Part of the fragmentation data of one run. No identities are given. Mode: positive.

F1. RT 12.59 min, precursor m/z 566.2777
(100.045, 10);(118.086, 100);(119.090, 14);(119.122, 4);(187.040, 6);(388.875, 7)

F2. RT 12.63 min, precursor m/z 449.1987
(146.041, 5);(237.080, 3);(253.075, 4);(254.080, 11);(255.120, 14);(256.106, 6);(268.133, 3);(278.114, 7);(282.109, 5);(283.121, 100);(284.125, 23);(285.128, 3);(299.118, 9);(311.154, 12);(312.161, 11);(313.163, 4);(362.137, 4);(378.113, 4)

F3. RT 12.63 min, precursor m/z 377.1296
(130.067, 5);(136.049, 39);(137.060, 6);(140.050, 5);(146.018, 8);(166.099, 31);(169.078, 7);(181.071, 9);(185.070, 8);(186.064, 7);(196.083, 9);(210.066, 12);(213.071, 4);(226.128, 5);(227.091, 7);(228.107, 10);(240.100, 8);(241.082, 20);(242.110, 5);(252.110, 7);(255.110, 40);(256.102, 30);(261.051, 4);(267.097, 4);(269.108, 16);(283.120, 33);(284.128, 100);(285.134, 20);(297.138, 7);(299.122, 6);(302.056, 6);(304.058, 5);(312.161, 30);(324.099, 5);(331.098, 13);(332.098, 5)

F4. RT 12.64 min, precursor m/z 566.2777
(100.046, 9);(118.087, 100);(119.085, 4);(120.093, 10);(130.089, 7);(245.116, 5);(293.134, 5);(375.084, 11);(399.121, 6);(444.124, 4);(449.199, 4);(461.747, 9);(467.303, 7)

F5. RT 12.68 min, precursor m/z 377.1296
(120.044, 5);(123.053, 5);(131.058, 6);(133.033, 8);(136.050, 45);(138.981, 10);(157.054, 7);(158.077, 6);(166.099, 25);(183.050, 9);(185.067, 11);(202.090, 5);(212.063, 12);(213.079, 17);(214.060, 11);(228.097, 15);(237.098, 5);(241.100, 36);(242.060, 12);(242.112, 9);(255.124, 37);(256.095, 69);(257.099, 16);(267.103, 8);(268.092, 9);(269.097, 18);(283.120, 44);(283.205, 7);(284.125, 100);(285.130, 20);(299.107, 8);(302.036, 6);(312.166, 23);(313.168, 9);(316.060, 23);(331.090, 14)

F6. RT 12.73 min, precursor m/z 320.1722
(100.044, 100);(100.096, 11);(101.048, 8);(112.986, 7);(122.942, 8);(125.058, 8);(129.883, 4);(138.928, 7);(138.965, 22);(146.919, 8);(146.944, 5);(153.066, 4);(156.028, 26);(156.100, 5);(166.906, 15);(176.922, 5);(202.901, 19);(203.064, 16);(217.269, 4);(218.198, 5);(220.914, 19);(256.807, 3);(256.843, 4);(308.131, 3)

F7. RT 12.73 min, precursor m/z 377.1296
(136.051, 48);(149.057, 13);(166.095, 26);(170.052, 16);(172.078, 7);(181.867, 9);(186.070, 7);(194.882, 15);(199.062, 8);(215.136, 9);(217.112, 15);(227.093, 39);(228.109, 9);(238.093, 15);(239.102, 9);(242.099, 8);(250.108, 11);(254.083, 18);(255.084, 17);(255.119, 41);(256.107, 36);(257.107, 12);(258.830, 8);(267.125, 8);(269.141, 18);(272.889, 13);(280.872, 13);(283.120, 53);(284.126, 100);(285.133, 25);(285.180, 12);(299.110, 7);(312.162, 17);(314.057, 10);(331.083, 9);(332.095, 10)

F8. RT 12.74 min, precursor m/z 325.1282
(116.980, 15);(122.948, 4);(133.920, 8);(138.918, 7);(145.915, 26);(146.012, 6);(146.935, 21);(147.094, 6);(155.022, 3);(162.086, 20);(174.032, 24);(174.198, 4);(176.969, 5);(178.954, 17);(180.942, 10);(184.896, 56);(187.891, 4);(190.046, 7);(190.102, 3);(198.124, 3);(202.913, 100);(204.206, 7);(209.163, 6);(214.855, 33);(215.028, 5);(215.881, 6);(216.915, 15);(220.917, 59);(236.039, 9);(243.204, 3);(255.232, 3);(291.300, 4);(302.292, 4)

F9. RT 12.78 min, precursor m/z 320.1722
(100.052, 52);(105.059, 8);(118.085, 26);(119.092, 10);(125.074, 6);(126.093, 41);(126.143, 7);(132.915, 20);(132.977, 40);(133.023, 6);(139.867, 5);(155.917, 13);(158.913, 20);(160.813, 4);(166.926, 29);(168.943, 7);(184.895, 58);(185.819, 6);(202.907, 100);(202.997, 6);(214.863, 8);(216.208, 7);(220.922, 50);(231.870, 13);(286.884, 4);(295.155, 4);(298.144, 6)

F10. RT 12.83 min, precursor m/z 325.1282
(118.969, 17);(119.085, 20);(138.927, 9);(147.108, 19);(154.972, 4);(184.911, 7);(188.917, 7);(192.948, 5);(193.201, 4);(194.877, 13);(202.909, 100);(206.925, 5);(221.127, 43);(262.889, 45);(262.946, 6);(271.214, 7);(273.063, 4);(297.226, 4);(303.267, 4);(307.801, 4);(309.902, 4)

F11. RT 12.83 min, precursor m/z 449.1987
(108.039, 7);(129.023, 9);(129.889, 12);(136.086, 33);(167.004, 12);(167.035, 7);(193.060, 17);(193.107, 12);(207.131, 23);(213.075, 41);(225.067, 10);(226.892, 29);(240.093, 42);(240.270, 8);(243.135, 8);(249.891, 9);(254.088, 21);(255.130, 43);(256.103, 13);(270.782, 27);(278.147, 7);(280.884, 18);(283.127, 74);(284.053, 32);(284.126, 62);(284.256, 8);(287.791, 32);(291.896, 34);(294.145, 28);(297.140, 30);(299.114, 26);(311.151, 13);(312.074, 8);(312.156, 100);(331.077, 36);(332.828, 17)

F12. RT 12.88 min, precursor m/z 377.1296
(121.046, 15);(136.056, 6);(147.079, 11);(166.101, 15);(170.075, 16);(188.073, 11);(197.066, 19);(202.915, 8);(214.061, 16);(224.049, 9);(225.012, 13);(231.056, 4);(239.084, 3);(243.136, 7);(250.743, 3);(255.085, 11);(255.119, 13);(256.126, 13);(270.113, 9);(283.124, 35);(283.920, 4);(284.131, 100);(284.197, 8);(286.136, 8);(305.075, 5);(312.167, 9);(312.207, 5);(313.169, 8);(317.100, 12);(331.072, 21);(332.107, 9);(332.260, 4);(377.126, 9)

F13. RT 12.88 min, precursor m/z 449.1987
(132.972, 63);(167.065, 97);(170.918, 100);(175.066, 11);(193.110, 24);(240.099, 30);(246.914, 51);(253.060, 11);(253.105, 14);(253.953, 10);(254.086, 50);(255.122, 19);(268.078, 26);(270.105, 27);(270.149, 10);(283.124, 90);(284.121, 45);(284.170, 12);(286.796, 17);(288.804, 75);(288.897, 12);(298.791, 11);(299.107, 48);(303.093, 17);(303.785, 23);(305.811, 20);(311.173, 18);(312.161, 29);(313.149, 11);(326.164, 20);(344.186, 13);(353.805, 20);(392.129, 18);(393.143, 29);(393.859, 20);(435.158, 17)

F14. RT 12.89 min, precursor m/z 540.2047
(110.064, 11);(212.083, 8);(225.080, 3);(227.105, 7);(230.005, 15);(241.078, 14);(255.121, 13);(282.114, 11);(283.117, 100);(284.125, 18);(299.122, 6);(311.152, 36);(312.059, 4);(312.158, 58);(313.166, 42);(331.075, 3);(334.722, 18);(358.845, 9);(361.081, 16);(361.141, 13);(362.142, 10);(363.735, 4);(377.130, 13);(379.139, 10);(395.895, 9);(418.149, 6);(467.200, 3)

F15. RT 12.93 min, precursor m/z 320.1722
(100.045, 100);(101.051, 38);(102.943, 5);(150.004, 8);(166.089, 12);(180.970, 26);(202.911, 82);(220.929, 5)

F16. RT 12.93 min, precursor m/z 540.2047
(123.053, 43);(137.059, 9);(149.069, 28);(150.149, 8);(212.072, 7);(236.025, 4);(238.098, 7);(251.078, 4);(253.063, 10);(254.172, 9);(256.725, 4);(267.305, 3);(283.117, 100);(284.123, 31);(296.110, 12);(297.135, 8);(297.356, 6);(299.121, 12);(311.155, 57);(312.164, 74);(312.349, 4);(313.165, 12);(314.162, 24);(332.094, 25);(341.115, 9);(358.956, 4);(360.130, 11);(361.131, 3);(362.171, 3);(362.951, 6);(377.139, 32);(378.137, 4);(399.421, 7);(418.184, 4);(418.809, 5);(419.150, 11)

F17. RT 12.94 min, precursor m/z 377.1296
(136.933, 11);(155.056, 18);(158.079, 16);(166.092, 11);(168.115, 7);(169.080, 13);(173.032, 5);(181.107, 3);(187.080, 26);(191.091, 17);(197.071, 19);(197.913, 19);(200.069, 16);(202.905, 31);(211.821, 4);(217.097, 6);(222.088, 17);(227.083, 14);(228.101, 10);(232.870, 33);(238.889, 8);(255.118, 21);(256.082, 40);(267.083, 15);(273.138, 5);(274.826, 4);(274.852, 4);(283.123, 39);(283.190, 9);(283.825, 7);(284.129, 100);(285.126, 48);(285.910, 5);(287.129, 3);(312.157, 8);(346.185, 6)

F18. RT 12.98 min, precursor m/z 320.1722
(100.050, 100);(101.053, 6);(113.067, 16);(113.118, 34);(122.953, 13);(125.061, 43);(132.928, 4);(140.066, 36);(140.917, 31);(140.967, 8);(141.061, 4);(145.099, 48);(169.987, 5);(171.074, 11);(171.197, 4);(197.989, 4);(201.913, 4);(202.910, 83);(203.814, 5);(221.951, 9);(229.019, 4);(251.723, 4)

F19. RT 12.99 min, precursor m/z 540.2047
(123.055, 12);(148.061, 5);(206.074, 11);(227.125, 6);(251.114, 9);(255.127, 18);(257.098, 11);(267.114, 5);(268.141, 6);(278.118, 11);(283.000, 7);(283.117, 64);(284.119, 26);(293.133, 5);(299.111, 18);(301.114, 6);(311.152, 55);(311.731, 4);(312.160, 100);(313.156, 18);(331.086, 14);(332.085, 9);(352.788, 3);(359.316, 7);(360.080, 4);(360.132, 5);(361.134, 13);(361.401, 3);(377.128, 4);(418.164, 11);(441.799, 4)

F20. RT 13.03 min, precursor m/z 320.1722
(100.046, 100);(101.052, 24);(104.969, 6);(113.058, 49);(125.063, 75);(140.950, 6);(182.146, 5);(184.903, 38);(184.952, 14);(186.923, 11);(202.907, 47);(212.193, 5);(216.182, 5);(220.912, 20);(220.943, 19);(221.168, 7);(237.196, 5)

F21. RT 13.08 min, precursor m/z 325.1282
(110.035, 14);(118.926, 31);(121.067, 50);(131.079, 18);(168.897, 24);(184.887, 31);(186.919, 27);(200.926, 19);(202.910, 100);(220.917, 23);(222.913, 10);(243.286, 5);(267.201, 5);(279.124, 6);(321.990, 5);(322.123, 5)

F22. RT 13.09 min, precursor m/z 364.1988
(100.045, 41);(105.066, 73);(108.043, 97);(109.066, 7);(110.066, 39);(113.971, 18);(134.882, 19);(137.057, 100);(137.144, 5);(147.084, 26);(175.910, 6);(190.807, 5);(202.911, 46);(205.053, 29);(214.882, 38);(217.091, 9);(230.871, 15);(280.893, 19);(283.338, 5);(309.689, 5);(349.256, 20)

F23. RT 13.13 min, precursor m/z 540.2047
(103.048, 9);(103.074, 5);(123.056, 21);(149.066, 19);(199.143, 5);(219.100, 14);(225.090, 10);(255.093, 24);(268.104, 12);(282.146, 9);(282.910, 8);(283.118, 100);(284.126, 43);(284.245, 9);(296.143, 23);(299.113, 18);(300.152, 6);(301.147, 5);(311.152, 41);(311.225, 5);(311.686, 7);(312.009, 5);(312.161, 71);(312.220, 6);(313.831, 9);(314.056, 6);(314.880, 13);(314.941, 5);(317.201, 5);(331.097, 6);(332.158, 5);(360.118, 17);(361.126, 8);(377.122, 11);(378.117, 20);(418.162, 6)

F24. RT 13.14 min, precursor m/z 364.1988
(100.046, 24);(100.081, 7);(102.943, 5);(145.026, 4);(149.090, 37);(151.020, 20);(158.091, 17);(160.008, 6);(160.905, 100);(161.053, 6);(161.089, 5);(172.857, 8);(175.095, 5);(193.217, 4);(198.142, 4);(202.900, 14);(204.890, 31);(232.865, 42);(232.976, 4);(246.874, 9);(249.037, 42);(250.882, 18);(258.841, 6);(270.789, 18);(274.712, 4);(274.922, 6);(276.841, 38);(277.126, 6);(294.838, 61);(304.799, 6)

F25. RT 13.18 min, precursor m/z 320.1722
(100.047, 100);(101.050, 28);(103.889, 5);(107.084, 13);(125.063, 7);(134.901, 11);(136.926, 17);(140.944, 9);(141.906, 9);(157.101, 6);(157.910, 4);(171.070, 11);(176.133, 30);(176.184, 3);(181.165, 7);(198.933, 13);(201.917, 10);(202.919, 13);(220.919, 11);(272.752, 8)

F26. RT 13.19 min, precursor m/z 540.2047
(123.061, 15);(138.106, 8);(164.090, 5);(186.099, 32);(186.139, 5);(244.091, 18);(254.078, 13);(283.121, 100);(283.184, 4);(285.129, 6);(295.058, 4);(311.155, 16);(312.158, 62);(312.346, 3);(312.792, 4);(314.966, 4);(328.801, 23);(328.862, 4);(331.303, 7);(355.800, 14);(360.129, 47);(374.944, 6);(377.129, 8);(379.093, 5);(435.307, 4);(447.328, 6);(469.709, 7);(485.192, 4);(506.069, 4)

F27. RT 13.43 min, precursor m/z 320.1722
(100.046, 100);(100.111, 12);(100.925, 54);(103.960, 16);(103.976, 13);(116.847, 4);(116.965, 15);(125.056, 31);(125.079, 21);(136.062, 28);(142.904, 22);(143.094, 6);(153.076, 14);(162.050, 3);(186.910, 34);(187.099, 5);(190.965, 19);(202.907, 36);(213.763, 4);(220.929, 13);(220.969, 11);(297.001, 4)

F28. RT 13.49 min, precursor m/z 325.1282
(107.086, 20);(108.973, 14);(122.943, 16);(125.057, 10);(130.872, 40);(130.921, 10);(136.929, 17);(136.955, 6);(137.026, 3);(140.953, 4);(141.073, 8);(143.081, 13);(148.073, 30);(148.116, 4);(158.957, 3);(165.986, 4);(168.987, 3);(198.021, 3);(198.045, 5);(202.909, 100);(214.873, 14);(216.148, 5);(222.968, 3);(224.088, 8);(263.065, 4);(277.987, 4);(303.187, 3)

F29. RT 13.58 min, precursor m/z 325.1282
(106.946, 25);(106.974, 20);(115.041, 10);(116.993, 17);(117.936, 6);(120.883, 24);(128.953, 3);(132.904, 14);(132.936, 4);(156.861, 18);(156.939, 5);(168.839, 13);(180.913, 4);(180.952, 9);(184.898, 4);(187.802, 6);(190.939, 14);(196.095, 20);(202.912, 100);(203.120, 7);(204.903, 9);(220.904, 3);(220.947, 3);(232.889, 3);(239.779, 3);(245.300, 3);(249.085, 3)

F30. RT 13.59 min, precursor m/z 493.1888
(115.036, 13);(136.057, 20);(239.072, 6);(240.087, 8);(240.978, 7);(241.917, 9);(250.795, 19);(253.069, 15);(254.080, 23);(256.098, 13);(256.952, 7);(269.148, 7);(282.106, 10);(283.122, 100);(284.128, 32);(292.156, 6);(292.212, 8);(296.134, 21);(296.240, 6);(299.119, 20);(303.798, 11);(311.148, 61);(312.150, 43);(313.149, 14);(322.072, 8);(332.098, 12);(344.081, 19);(348.044, 12);(359.103, 14);(377.120, 15);(378.121, 16);(379.061, 14);(393.106, 10);(394.127, 5);(448.131, 9);(476.171, 12)

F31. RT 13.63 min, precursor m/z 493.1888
(120.082, 35);(147.091, 11);(147.152, 14);(187.123, 9);(199.052, 10);(213.065, 33);(219.133, 7);(254.871, 10);(255.127, 11);(256.093, 9);(263.087, 15);(282.098, 47);(283.125, 100);(284.126, 59);(286.089, 12);(286.146, 7);(295.147, 12);(296.118, 28);(297.133, 47);(297.213, 7);(299.109, 54);(311.153, 17);(312.002, 14);(312.104, 33);(312.157, 14);(313.161, 7);(332.088, 22);(365.095, 20);(365.156, 7);(367.101, 10);(375.106, 11);(379.056, 9);(389.247, 7);(392.963, 13);(394.131, 10);(431.127, 38)

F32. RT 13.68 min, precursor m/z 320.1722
(100.010, 8);(100.047, 39);(100.993, 11);(102.087, 37);(125.063, 45);(125.146, 11);(127.163, 8);(128.919, 6);(133.107, 23);(136.928, 42);(140.910, 8);(140.949, 8);(145.039, 12);(149.022, 24);(162.188, 5);(172.867, 22);(198.926, 35);(202.908, 100);(203.048, 12);(218.867, 11);(235.806, 6);(274.898, 5);(287.749, 7)

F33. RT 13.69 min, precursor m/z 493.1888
(131.057, 16);(154.075, 8);(160.064, 9);(165.088, 4);(220.913, 14);(227.081, 6);(239.094, 20);(241.080, 5);(253.077, 5);(254.076, 5);(257.091, 5);(269.134, 4);(282.114, 17);(283.117, 79);(283.818, 16);(283.866, 6);(284.116, 29);(286.132, 6);(293.127, 5);(299.124, 7);(311.153, 46);(312.153, 39);(313.157, 7);(313.266, 7);(314.170, 12);(341.756, 11);(348.054, 5);(365.078, 15);(365.358, 100);(366.097, 5);(377.129, 7);(377.182, 4);(378.750, 4);(389.763, 5);(393.119, 6);(447.213, 5)

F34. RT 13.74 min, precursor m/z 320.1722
(100.046, 100);(100.903, 7);(115.987, 21);(120.959, 16);(125.058, 30);(140.956, 6);(142.957, 5);(143.027, 23);(169.070, 8);(174.062, 5);(182.910, 44);(182.975, 5);(183.912, 23);(184.917, 15);(186.916, 34);(202.902, 9);(202.939, 3);(205.222, 3);(217.065, 4);(218.854, 4);(220.915, 35);(223.798, 4);(224.990, 19);(243.008, 5);(267.961, 4);(284.322, 3);(301.833, 4)

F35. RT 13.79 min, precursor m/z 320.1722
(100.049, 100);(100.113, 6);(101.049, 15);(102.131, 8);(109.045, 36);(109.113, 14);(110.903, 4);(111.101, 4);(115.055, 25);(120.949, 23);(121.025, 6);(122.945, 34);(138.033, 14);(140.952, 27);(151.896, 19);(152.900, 8);(172.044, 4);(172.931, 15);(174.143, 11);(186.910, 18);(195.840, 4);(220.919, 47);(231.110, 5);(232.877, 11);(281.736, 4)

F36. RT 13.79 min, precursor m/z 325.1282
(107.043, 5);(128.042, 13);(128.063, 10);(138.867, 13);(138.958, 9);(149.135, 3);(156.953, 16);(176.879, 38);(184.893, 13);(202.908, 100);(203.088, 3);(203.246, 7);(220.913, 12);(264.888, 10);(264.951, 3);(295.157, 3);(321.261, 3)

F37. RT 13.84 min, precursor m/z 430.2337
(127.071, 11);(128.058, 15);(171.075, 10);(193.004, 13);(198.898, 5);(198.924, 5);(209.849, 4);(214.875, 21);(220.071, 3);(220.987, 7);(225.088, 7);(230.128, 12);(300.181, 10);(329.176, 4);(330.041, 7);(330.179, 43);(330.275, 4);(330.961, 7);(331.179, 14);(334.800, 20);(341.654, 4);(355.020, 3);(356.154, 25);(358.846, 3);(382.220, 6);(400.223, 100);(401.223, 18);(401.661, 4);(425.456, 4);(430.238, 10)

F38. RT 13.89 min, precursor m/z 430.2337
(109.102, 4);(123.082, 24);(135.058, 4);(184.118, 17);(192.907, 3);(230.122, 15);(231.131, 24);(231.249, 4);(236.115, 9);(236.904, 23);(237.083, 3);(250.879, 10);(269.943, 7);(287.769, 4);(300.189, 4);(306.144, 3);(318.921, 3);(330.177, 100);(331.180, 8);(332.052, 5);(338.731, 7);(351.899, 14);(357.873, 4);(362.893, 3);(364.985, 6);(370.187, 8);(400.202, 10);(400.251, 3);(401.227, 9);(416.950, 4)

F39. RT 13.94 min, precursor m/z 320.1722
(100.048, 100);(101.046, 6);(103.951, 14);(105.130, 4);(112.900, 5);(124.965, 27);(125.061, 6);(135.900, 4);(140.954, 31);(142.074, 5);(162.973, 21);(164.096, 4);(177.836, 4);(180.988, 8);(186.067, 5);(190.939, 11);(190.966, 4);(191.947, 4);(194.959, 21);(200.941, 8);(202.004, 4);(220.928, 10);(221.831, 8);(233.142, 4);(246.815, 4);(256.833, 15);(274.778, 4)

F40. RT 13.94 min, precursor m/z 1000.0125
(127.113, 9);(225.167, 35);(225.264, 8);(265.203, 4);(320.879, 5);(324.819, 100);(325.039, 4);(325.078, 6);(337.133, 18);(414.309, 7);(512.860, 4);(554.255, 5);(557.751, 4);(615.225, 4);(619.039, 4);(627.038, 5);(724.243, 6);(761.067, 56);(786.911, 4);(787.417, 4);(788.736, 7);(791.180, 5);(827.076, 10);(871.707, 5);(891.115, 7);(892.328, 5);(944.883, 12);(945.263, 4)

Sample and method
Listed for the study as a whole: mouse, rat, dog, Homo sapiens
MS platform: 6530 QTOF
This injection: material: liver microsomes; time: 4 hours
Title: sildenafil 5 species in vitro 4 hours data.
